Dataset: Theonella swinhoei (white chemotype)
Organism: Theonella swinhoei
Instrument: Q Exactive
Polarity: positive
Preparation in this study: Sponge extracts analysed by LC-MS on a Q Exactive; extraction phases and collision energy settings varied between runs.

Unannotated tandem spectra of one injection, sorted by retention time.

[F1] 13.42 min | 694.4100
(113.060,100)
(133.086,30)
(241.143,25)
(239.128,23)
(197.117,19)
(179.107,12)
(105.034,12)
(173.060,8)
(151.112,7)
(195.102,6)

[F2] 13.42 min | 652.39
(113.060,100)
(133.086,32)
(241.143,16)
(197.117,15)
(239.127,13)
(105.034,12)
(179.107,9)
(151.112,7)
(173.060,7)
(114.063,6)

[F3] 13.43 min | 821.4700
(301.143,100)
(345.169,88)
(173.060,44)
(255.138,43)
(211.148,28)
(273.149,27)
(177.112,23)
(346.173,22)
(302.147,22)
(227.143,21)

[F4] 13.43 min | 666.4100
(241.143,100)
(239.128,78)
(153.091,43)
(197.117,41)
(359.028,23)
(179.107,22)
(167.070,19)
(177.112,19)
(173.060,18)
(242.147,17)

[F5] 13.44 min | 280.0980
(149.023,100)
(179.000,89)
(136.953,46)
(160.990,42)
(118.943,36)
(57.071,16)
(150.027,11)
(90.948,7)
(180.003,6)
(113.060,5)

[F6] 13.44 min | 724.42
(113.060,100)
(133.086,26)
(225.112,21)
(105.034,13)
(173.060,8)
(114.063,7)
(241.143,6)
(163.075,5)
(179.107,5)
(177.112,5)

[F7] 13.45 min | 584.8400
(133.086,100)
(167.070,51)
(173.060,37)
(177.112,27)
(227.200,23)
(239.127,17)
(287.127,14)
(197.096,13)
(241.144,12)
(149.060,11)

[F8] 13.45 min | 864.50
(133.086,100)
(301.143,70)
(345.170,67)
(173.060,59)
(255.138,39)
(169.101,27)
(215.107,23)
(273.149,22)
(211.148,22)
(227.143,22)

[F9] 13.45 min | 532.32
(113.060,100)
(133.086,55)
(167.070,22)
(177.112,14)
(187.112,10)
(173.060,9)
(239.127,8)
(114.063,7)
(149.060,6)
(225.111,6)

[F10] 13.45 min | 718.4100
(173.060,100)
(177.111,92)
(167.071,73)
(239.127,71)
(269.117,63)
(241.142,62)
(197.095,55)
(287.127,52)
(289.144,51)
(227.201,48)

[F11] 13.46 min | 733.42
(255.138,100)
(327.159,86)
(211.148,76)
(301.144,75)
(173.060,69)
(345.169,65)
(177.112,48)
(237.128,44)
(169.101,43)
(717.406,33)

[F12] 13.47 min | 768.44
(113.060,100)
(133.086,27)
(225.112,22)
(173.060,9)
(114.063,7)
(163.075,6)
(179.107,5)
(177.112,5)
(135.081,5)
(181.086,4)

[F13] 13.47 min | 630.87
(133.086,100)
(167.070,36)
(239.127,28)
(173.060,25)
(177.112,25)
(269.117,20)
(241.122,17)
(287.128,16)
(521.276,16)
(197.096,15)

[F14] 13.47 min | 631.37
(133.086,100)
(239.127,37)
(167.070,34)
(177.112,32)
(173.060,23)
(197.096,18)
(521.275,17)
(287.127,16)
(241.122,15)
(217.086,14)

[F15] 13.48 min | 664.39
(113.060,100)
(133.086,42)
(241.143,21)
(105.034,21)
(239.128,15)
(153.091,14)
(197.117,11)
(179.107,8)
(225.112,8)
(187.112,7)

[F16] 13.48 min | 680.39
(113.060,100)
(133.086,23)
(225.112,21)
(105.034,12)
(173.060,7)
(114.063,6)
(163.075,6)
(241.143,5)
(179.107,5)
(135.081,5)

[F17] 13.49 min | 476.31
(113.060,100)
(133.086,51)
(167.070,25)
(105.034,16)
(106.052,11)
(177.113,10)
(173.060,10)
(197.117,8)
(114.063,7)
(175.075,5)

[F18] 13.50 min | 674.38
(173.060,100)
(177.112,87)
(167.070,83)
(269.117,66)
(239.127,63)
(241.144,56)
(197.096,55)
(521.275,54)
(227.200,52)
(287.127,51)

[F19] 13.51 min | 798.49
(241.143,100)
(197.117,48)
(323.164,27)
(179.107,25)
(239.128,19)
(413.195,18)
(173.060,15)
(242.147,14)
(367.186,14)
(177.112,13)

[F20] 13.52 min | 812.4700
(113.060,100)
(225.112,42)
(133.086,25)
(163.075,10)
(173.060,9)
(181.086,8)
(179.107,7)
(135.081,7)
(114.063,6)
(226.116,6)

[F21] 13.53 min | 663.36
(225.112,100)
(239.127,61)
(177.112,35)
(173.060,34)
(187.112,33)
(167.070,24)
(153.091,24)
(163.075,21)
(179.107,20)
(227.127,16)

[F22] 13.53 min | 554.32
(133.086,100)
(167.070,55)
(173.060,37)
(255.138,33)
(211.148,25)
(177.113,24)
(327.160,19)
(169.101,12)
(301.143,12)
(239.128,10)

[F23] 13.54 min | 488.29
(113.060,100)
(133.086,50)
(167.070,25)
(105.034,20)
(187.112,12)
(106.052,12)
(173.060,9)
(177.112,8)
(453.248,7)
(114.063,6)

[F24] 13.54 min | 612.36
(133.086,100)
(227.200,37)
(285.009,35)
(355.069,34)
(173.060,27)
(177.113,25)
(299.062,22)
(167.070,21)
(239.127,20)
(197.117,19)

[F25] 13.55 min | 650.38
(113.060,100)
(133.086,32)
(241.143,24)
(239.127,22)
(197.117,20)
(189.091,17)
(105.034,12)
(179.107,12)
(173.060,9)
(151.112,8)

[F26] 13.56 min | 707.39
(225.112,100)
(239.127,24)
(163.075,19)
(173.060,19)
(177.112,18)
(179.107,17)
(226.115,15)
(153.091,14)
(227.128,14)
(187.112,13)

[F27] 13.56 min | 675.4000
(113.060,100)
(133.086,39)
(105.034,14)
(239.127,13)
(173.060,8)
(177.112,7)
(114.063,6)
(167.071,6)
(241.143,6)
(189.091,5)

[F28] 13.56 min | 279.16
(179.000,100)
(149.023,72)
(160.989,52)
(136.953,18)
(118.943,15)
(150.027,7)
(180.002,6)
(177.005,5)
(113.060,4)
(90.948,3)

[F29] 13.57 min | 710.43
(241.143,100)
(197.117,48)
(323.164,28)
(153.091,24)
(179.107,22)
(151.112,15)
(242.147,15)
(413.195,14)
(239.127,12)
(177.112,12)

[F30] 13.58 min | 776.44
(113.060,100)
(133.086,75)
(211.148,34)
(173.060,33)
(255.138,29)
(327.160,20)
(177.112,17)
(169.101,16)
(301.144,15)
(237.128,15)

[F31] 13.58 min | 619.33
(133.086,100)
(225.112,66)
(239.128,28)
(187.112,27)
(177.113,25)
(173.060,21)
(167.070,18)
(163.075,14)
(153.091,14)
(179.107,14)

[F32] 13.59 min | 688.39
(113.060,100)
(133.086,64)
(173.060,51)
(105.034,29)
(211.148,28)
(255.138,24)
(301.143,16)
(345.169,14)
(177.112,13)
(327.159,13)

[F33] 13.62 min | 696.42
(113.060,100)
(133.086,31)
(241.143,21)
(197.117,19)
(239.127,15)
(105.034,12)
(179.107,11)
(114.063,8)
(151.112,8)
(173.060,7)

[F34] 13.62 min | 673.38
(113.060,100)
(133.086,51)
(173.060,29)
(105.034,23)
(177.112,8)
(227.200,7)
(167.070,7)
(114.063,7)
(241.143,6)
(169.101,6)

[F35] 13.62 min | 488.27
(113.060,100)
(133.086,60)
(167.070,24)
(105.034,22)
(187.112,14)
(106.052,13)
(173.060,10)
(177.112,9)
(453.248,7)
(114.063,7)

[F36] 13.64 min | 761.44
(113.060,100)
(133.086,52)
(105.034,19)
(173.060,15)
(177.112,9)
(114.063,7)
(239.128,7)
(241.143,6)
(317.211,5)
(153.091,5)

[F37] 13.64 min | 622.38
(133.086,100)
(241.143,92)
(197.117,44)
(177.112,30)
(173.060,28)
(179.107,27)
(153.091,26)
(225.111,24)
(227.128,22)
(239.127,18)

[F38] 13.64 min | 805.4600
(113.060,100)
(133.086,59)
(173.060,15)
(317.211,12)
(177.112,12)
(239.127,9)
(241.143,8)
(299.200,7)
(114.063,7)
(179.107,7)

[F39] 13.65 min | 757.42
(323.164,100)
(173.060,54)
(413.195,44)
(279.175,43)
(239.128,39)
(195.081,37)
(367.188,35)
(241.143,30)
(324.167,28)
(177.112,27)

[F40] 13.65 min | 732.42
(113.060,100)
(173.060,67)
(133.086,67)
(211.148,33)
(105.034,31)
(255.138,26)
(301.143,22)
(345.169,20)
(327.159,15)
(169.101,13)

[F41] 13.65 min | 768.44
(113.060,100)
(225.112,37)
(133.086,17)
(163.075,10)
(114.063,7)
(135.081,6)
(207.102,6)
(173.060,5)
(226.115,5)
(179.107,4)

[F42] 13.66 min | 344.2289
(98.985,100)
(89.060,15)
(174.992,14)
(133.086,6)
(176.989,3)
(211.148,3)
(116.995,3)
(169.101,2)
(113.060,2)

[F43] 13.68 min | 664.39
(225.112,100)
(241.143,53)
(197.117,29)
(179.107,26)
(173.060,25)
(177.113,25)
(163.075,24)
(187.112,22)
(153.091,22)
(239.127,19)

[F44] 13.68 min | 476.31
(113.060,100)
(133.086,46)
(167.070,30)
(106.052,13)
(105.034,12)
(177.112,9)
(173.060,8)
(114.063,6)
(197.117,6)
(239.127,5)

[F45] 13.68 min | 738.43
(239.128,100)
(241.143,85)
(197.117,56)
(179.107,29)
(173.060,28)
(195.102,24)
(177.112,21)
(189.091,19)
(217.086,18)
(195.081,17)

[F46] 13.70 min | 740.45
(241.143,100)
(239.127,71)
(197.117,67)
(179.107,40)
(173.060,27)
(177.112,23)
(195.102,16)
(738.376,15)
(167.070,15)
(242.147,15)

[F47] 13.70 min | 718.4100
(113.060,100)
(133.086,44)
(105.034,17)
(173.060,13)
(177.112,8)
(114.063,7)
(239.128,7)
(287.127,6)
(197.096,6)
(167.070,5)

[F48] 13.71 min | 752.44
(241.143,100)
(225.112,80)
(177.112,68)
(173.060,68)
(239.127,66)
(197.117,54)
(167.070,46)
(187.112,45)
(179.107,41)
(367.213,33)

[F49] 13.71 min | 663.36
(225.112,100)
(163.075,24)
(187.112,24)
(173.060,19)
(177.113,18)
(239.128,17)
(207.102,17)
(226.116,14)
(167.070,14)
(179.107,13)

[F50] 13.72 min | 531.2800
(113.060,100)
(133.086,46)
(225.112,22)
(187.112,18)
(167.070,16)
(177.112,12)
(497.275,11)
(173.060,7)
(114.063,7)
(239.128,6)

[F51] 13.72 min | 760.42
(173.060,100)
(317.211,59)
(177.111,58)
(285.112,54)
(239.126,48)
(241.142,37)
(255.138,32)
(257.117,29)
(175.074,29)
(299.200,28)

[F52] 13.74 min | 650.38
(239.128,100)
(241.143,96)
(197.117,76)
(179.107,39)
(217.086,37)
(195.102,34)
(173.060,30)
(151.112,24)
(177.112,23)
(175.076,20)

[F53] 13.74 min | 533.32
(113.060,100)
(133.086,55)
(187.112,19)
(177.112,18)
(225.112,14)
(497.275,10)
(167.070,10)
(173.060,9)
(241.143,8)
(179.106,7)

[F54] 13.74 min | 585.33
(133.086,100)
(173.060,30)
(167.070,27)
(177.112,25)
(227.200,23)
(287.128,22)
(217.086,20)
(521.275,15)
(241.144,15)
(285.112,15)

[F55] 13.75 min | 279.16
(179.000,100)
(149.023,61)
(160.989,51)
(136.953,17)
(118.943,16)
(180.002,6)
(150.027,6)
(177.005,5)
(113.060,4)
(90.948,3)

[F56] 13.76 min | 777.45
(173.060,100)
(211.148,93)
(255.138,89)
(177.112,69)
(327.158,65)
(761.431,63)
(345.169,51)
(239.127,48)
(301.144,45)
(407.243,44)

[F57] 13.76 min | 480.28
(113.060,100)
(133.086,20)
(105.034,13)
(167.070,6)
(114.063,6)
(173.060,5)
(197.118,4)
(177.112,4)
(179.107,4)
(106.052,4)

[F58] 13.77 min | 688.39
(113.060,100)
(133.086,61)
(211.148,30)
(105.034,21)
(255.138,20)
(173.060,16)
(327.159,13)
(169.101,13)
(177.112,12)
(283.170,9)

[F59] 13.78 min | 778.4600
(211.148,100)
(173.060,93)
(255.138,79)
(177.112,78)
(239.126,65)
(327.159,63)
(761.432,59)
(317.211,51)
(367.212,51)
(407.243,49)

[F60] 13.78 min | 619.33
(133.086,100)
(225.112,71)
(187.112,35)
(177.113,21)
(167.070,20)
(173.060,19)
(163.075,15)
(179.107,15)
(149.060,14)
(135.080,14)

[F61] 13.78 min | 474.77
(113.060,100)
(133.086,51)
(167.070,30)
(473.215,20)
(217.086,19)
(105.034,15)
(173.060,12)
(106.052,11)
(177.112,10)
(197.117,9)

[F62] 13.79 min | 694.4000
(113.060,100)
(133.086,28)
(239.128,24)
(241.143,21)
(197.117,17)
(105.034,12)
(179.107,11)
(195.102,7)
(173.060,7)
(151.112,7)

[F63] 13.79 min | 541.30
(113.060,100)
(133.086,54)
(167.070,22)
(287.127,17)
(173.060,16)
(217.086,15)
(177.113,13)
(227.201,11)
(187.112,9)
(197.096,9)

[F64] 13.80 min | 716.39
(173.060,100)
(177.113,80)
(239.127,74)
(285.111,73)
(317.211,59)
(227.200,54)
(287.127,52)
(169.101,44)
(211.148,43)
(241.142,43)

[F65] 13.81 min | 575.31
(133.086,100)
(187.112,40)
(225.112,27)
(177.113,24)
(541.300,16)
(167.070,14)
(259.133,12)
(149.060,12)
(173.060,11)
(179.107,8)

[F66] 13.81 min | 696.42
(113.060,100)
(133.086,26)
(241.143,22)
(197.117,20)
(239.127,16)
(179.107,12)
(105.034,11)
(151.112,8)
(114.063,7)
(173.060,6)

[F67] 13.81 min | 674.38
(173.060,100)
(285.112,95)
(177.113,93)
(287.127,90)
(227.200,66)
(239.127,64)
(217.086,62)
(167.071,54)
(241.142,50)
(197.096,49)

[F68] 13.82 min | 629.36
(133.086,100)
(285.112,42)
(173.060,33)
(287.128,29)
(177.113,27)
(227.201,23)
(167.070,19)
(197.096,18)
(241.143,16)
(217.086,16)

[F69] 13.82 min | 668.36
(359.028,100)
(245.096,99)
(173.060,92)
(167.070,87)
(177.112,80)
(241.143,80)
(239.127,75)
(197.117,58)
(153.091,53)
(323.162,52)

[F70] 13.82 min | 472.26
(217.086,100)
(113.060,92)
(133.086,36)
(167.070,23)
(105.034,19)
(173.060,18)
(218.089,16)
(189.091,16)
(171.138,11)
(175.076,10)

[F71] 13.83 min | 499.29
(113.060,100)
(133.086,33)
(105.034,16)
(217.086,12)
(167.070,9)
(173.060,8)
(177.112,7)
(106.052,7)
(114.063,7)
(189.091,5)

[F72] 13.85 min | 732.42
(211.148,100)
(255.138,80)
(327.159,63)
(717.406,47)
(177.112,43)
(173.060,40)
(169.101,38)
(237.128,36)
(283.169,33)
(221.133,24)

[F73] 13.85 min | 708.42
(113.060,100)
(133.086,49)
(105.034,27)
(187.112,11)
(153.091,11)
(173.060,9)
(177.113,8)
(239.128,7)
(241.143,6)
(149.060,6)

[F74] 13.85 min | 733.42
(211.148,100)
(255.138,69)
(717.405,66)
(327.160,62)
(177.112,62)
(169.101,41)
(173.060,40)
(283.169,33)
(237.127,32)
(317.211,28)

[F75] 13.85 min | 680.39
(113.060,100)
(133.086,26)
(105.034,11)
(225.112,10)
(173.060,8)
(227.128,8)
(241.143,7)
(114.063,6)
(183.102,6)
(179.107,5)

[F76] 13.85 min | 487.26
(113.060,100)
(133.086,29)
(105.034,23)
(167.070,13)
(225.112,12)
(187.112,9)
(106.052,6)
(114.063,6)
(173.060,6)
(179.107,6)

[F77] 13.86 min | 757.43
(323.164,100)
(173.060,45)
(279.175,42)
(195.081,41)
(367.188,41)
(245.096,33)
(413.194,33)
(177.112,30)
(295.169,30)
(255.138,29)

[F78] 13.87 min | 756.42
(323.164,100)
(173.060,47)
(367.188,41)
(245.096,40)
(279.175,40)
(413.195,37)
(195.081,33)
(295.169,33)
(241.143,32)
(177.112,31)

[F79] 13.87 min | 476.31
(113.060,100)
(133.086,66)
(105.034,20)
(167.070,17)
(177.112,14)
(173.060,11)
(197.117,11)
(106.052,10)
(211.148,9)
(179.107,7)

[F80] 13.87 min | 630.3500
(133.086,100)
(287.128,34)
(173.060,30)
(177.113,29)
(197.096,28)
(285.112,24)
(217.086,24)
(227.201,18)
(225.091,16)
(167.071,15)

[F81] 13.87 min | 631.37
(133.086,100)
(239.127,52)
(217.086,35)
(173.060,24)
(177.113,24)
(287.127,22)
(197.096,20)
(167.070,17)
(521.276,15)
(189.091,14)

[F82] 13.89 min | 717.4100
(113.060,100)
(133.086,49)
(105.034,18)
(173.060,12)
(177.112,9)
(197.096,6)
(239.127,6)
(114.063,6)
(287.127,6)
(169.101,6)

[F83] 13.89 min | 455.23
(113.060,100)
(217.086,62)
(133.086,27)
(189.091,17)
(105.034,16)
(173.060,12)
(218.089,9)
(167.070,8)
(114.063,6)
(106.052,5)

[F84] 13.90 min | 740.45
(241.143,100)
(197.117,69)
(239.128,67)
(179.107,40)
(173.060,21)
(177.112,19)
(195.102,17)
(242.147,15)
(167.070,13)
(177.091,13)

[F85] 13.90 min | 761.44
(113.060,100)
(133.086,42)
(105.034,17)
(173.060,11)
(239.128,9)
(177.112,8)
(114.063,6)
(197.096,5)
(169.101,5)
(175.075,5)

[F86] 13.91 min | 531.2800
(113.060,100)
(133.086,49)
(187.112,31)
(215.107,16)
(167.070,16)
(177.113,14)
(173.060,9)
(225.112,8)
(259.133,8)
(179.107,7)

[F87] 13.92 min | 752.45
(173.060,100)
(177.112,96)
(187.112,90)
(241.143,82)
(239.127,67)
(197.117,57)
(167.071,56)
(179.107,43)
(367.212,43)
(225.111,42)

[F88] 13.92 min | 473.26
(217.086,100)
(113.060,45)
(133.086,17)
(189.091,16)
(218.089,16)
(173.060,11)
(167.070,10)
(105.034,9)
(106.052,5)
(197.117,4)

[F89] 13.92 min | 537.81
(113.060,100)
(133.086,34)
(299.062,28)
(167.070,20)
(197.117,11)
(179.107,9)
(300.062,9)
(173.060,8)
(177.113,7)
(167.055,7)

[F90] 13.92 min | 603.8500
(217.086,100)
(133.086,77)
(239.127,40)
(167.070,23)
(173.060,23)
(189.091,22)
(177.113,20)
(218.089,16)
(195.102,15)
(197.117,14)

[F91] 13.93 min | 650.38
(239.128,100)
(241.143,96)
(197.117,75)
(217.086,57)
(179.107,36)
(195.102,31)
(173.060,26)
(151.112,21)
(177.113,21)
(175.075,19)

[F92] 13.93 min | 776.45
(113.060,100)
(133.086,70)
(211.148,51)
(255.138,29)
(327.159,25)
(169.101,21)
(173.060,17)
(237.128,16)
(283.170,15)
(177.112,15)

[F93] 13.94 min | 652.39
(241.143,100)
(197.117,84)
(239.127,67)
(179.107,40)
(151.112,26)
(177.112,23)
(173.060,22)
(195.102,20)
(242.146,17)
(211.148,17)

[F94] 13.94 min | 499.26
(113.060,100)
(217.086,53)
(133.086,35)
(189.091,17)
(105.034,17)
(173.060,10)
(218.089,8)
(167.070,8)
(114.063,6)
(177.113,6)

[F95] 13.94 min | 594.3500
(133.086,100)
(227.128,41)
(285.010,34)
(183.102,33)
(167.070,31)
(173.060,30)
(177.113,27)
(225.111,24)
(155.107,18)
(197.117,16)

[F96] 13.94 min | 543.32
(113.060,100)
(133.086,48)
(217.086,30)
(239.127,12)
(189.091,11)
(173.060,11)
(167.070,11)
(177.113,10)
(287.127,6)
(114.063,6)

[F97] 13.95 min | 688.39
(113.060,100)
(133.086,60)
(211.148,43)
(255.138,26)
(105.034,20)
(169.101,18)
(177.113,12)
(327.159,11)
(173.060,11)
(283.169,11)

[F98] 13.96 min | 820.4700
(113.060,100)
(133.086,62)
(211.148,32)
(255.138,18)
(173.060,18)
(169.101,17)
(327.160,16)
(177.112,14)
(239.128,13)
(237.128,13)

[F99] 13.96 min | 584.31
(133.086,100)
(285.112,46)
(173.060,35)
(227.201,29)
(167.071,28)
(177.113,26)
(287.128,22)
(197.096,18)
(241.086,16)
(241.143,15)

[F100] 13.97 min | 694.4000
(113.060,100)
(133.086,27)
(239.128,24)
(241.143,20)
(197.117,18)
(105.034,11)
(179.107,11)
(217.086,10)
(195.102,8)
(151.112,7)

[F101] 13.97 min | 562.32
(217.086,100)
(133.086,44)
(197.117,22)
(239.128,20)
(189.091,20)
(218.089,20)
(173.060,17)
(241.143,16)
(167.070,14)
(177.113,11)

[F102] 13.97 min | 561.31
(217.086,100)
(133.086,28)
(189.091,21)
(218.089,16)
(239.128,15)
(173.060,11)
(167.070,7)
(195.102,6)
(177.113,5)
(175.076,5)

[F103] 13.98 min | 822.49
(211.148,100)
(177.112,77)
(239.127,73)
(367.212,71)
(173.060,70)
(255.138,65)
(327.159,56)
(241.143,51)
(283.170,48)
(237.128,42)

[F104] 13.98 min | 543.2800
(113.060,100)
(133.086,48)
(217.086,47)
(189.091,18)
(173.060,11)
(177.113,10)
(239.128,9)
(167.070,9)
(218.089,8)
(114.063,7)

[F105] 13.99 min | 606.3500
(217.086,100)
(133.086,56)
(239.128,52)
(241.143,47)
(197.117,45)
(189.091,23)
(179.107,21)
(173.060,20)
(218.089,18)
(195.102,17)

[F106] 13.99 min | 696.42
(113.060,100)
(133.086,25)
(241.143,21)
(197.117,19)
(239.127,15)
(179.107,12)
(105.034,10)
(151.112,8)
(114.063,7)
(195.102,6)

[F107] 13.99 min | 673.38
(113.060,100)
(133.086,47)
(105.034,22)
(173.060,12)
(197.096,8)
(177.113,8)
(287.127,7)
(227.200,7)
(217.086,7)
(169.101,6)

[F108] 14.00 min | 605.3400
(217.086,100)
(133.086,36)
(239.128,35)
(189.091,21)
(218.089,16)
(173.060,14)
(195.101,14)
(167.070,9)
(177.113,8)
(175.076,8)

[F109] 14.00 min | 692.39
(239.128,100)
(217.086,78)
(195.102,26)
(173.060,24)
(177.112,21)
(189.091,19)
(167.071,17)
(177.091,15)
(241.143,14)
(175.076,13)

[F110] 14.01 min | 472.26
(217.086,100)
(113.060,60)
(133.086,23)
(218.089,16)
(189.091,14)
(173.060,13)
(105.034,12)
(167.070,11)
(171.138,9)
(175.076,5)

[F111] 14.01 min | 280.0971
(149.023,100)
(179.000,91)
(160.990,45)
(136.953,44)
(118.943,41)
(57.071,17)
(150.027,10)
(90.948,7)
(180.003,6)
(113.060,5)

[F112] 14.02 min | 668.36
(173.060,100)
(323.164,99)
(177.113,91)
(167.070,85)
(239.128,85)
(359.029,75)
(241.143,66)
(547.310,64)
(197.118,63)
(153.091,62)

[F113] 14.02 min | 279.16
(179.000,100)
(149.023,75)
(160.989,50)
(136.953,17)
(118.943,16)
(150.027,7)
(180.003,6)
(177.005,5)
(113.060,4)
(90.948,3)

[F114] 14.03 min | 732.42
(113.060,100)
(133.086,64)
(211.148,57)
(255.138,31)
(169.101,24)
(105.034,21)
(283.169,14)
(173.060,13)
(237.128,13)
(177.112,12)

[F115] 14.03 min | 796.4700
(187.112,100)
(177.112,88)
(173.060,76)
(762.429,55)
(239.127,54)
(241.143,50)
(259.133,49)
(167.071,49)
(197.117,36)
(215.107,35)

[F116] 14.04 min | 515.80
(217.086,100)
(113.060,32)
(133.086,19)
(218.089,15)
(189.091,15)
(173.060,10)
(167.070,5)
(171.138,4)
(177.113,3)
(239.128,3)

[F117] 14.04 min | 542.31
(217.086,100)
(113.060,99)
(133.086,54)
(189.091,35)
(173.060,18)
(218.089,15)
(177.113,12)
(167.070,12)
(227.200,9)
(285.112,8)

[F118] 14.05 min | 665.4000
(187.112,100)
(215.107,46)
(259.133,41)
(173.060,34)
(177.113,31)
(359.028,24)
(241.142,22)
(201.091,22)
(167.070,21)
(197.117,21)
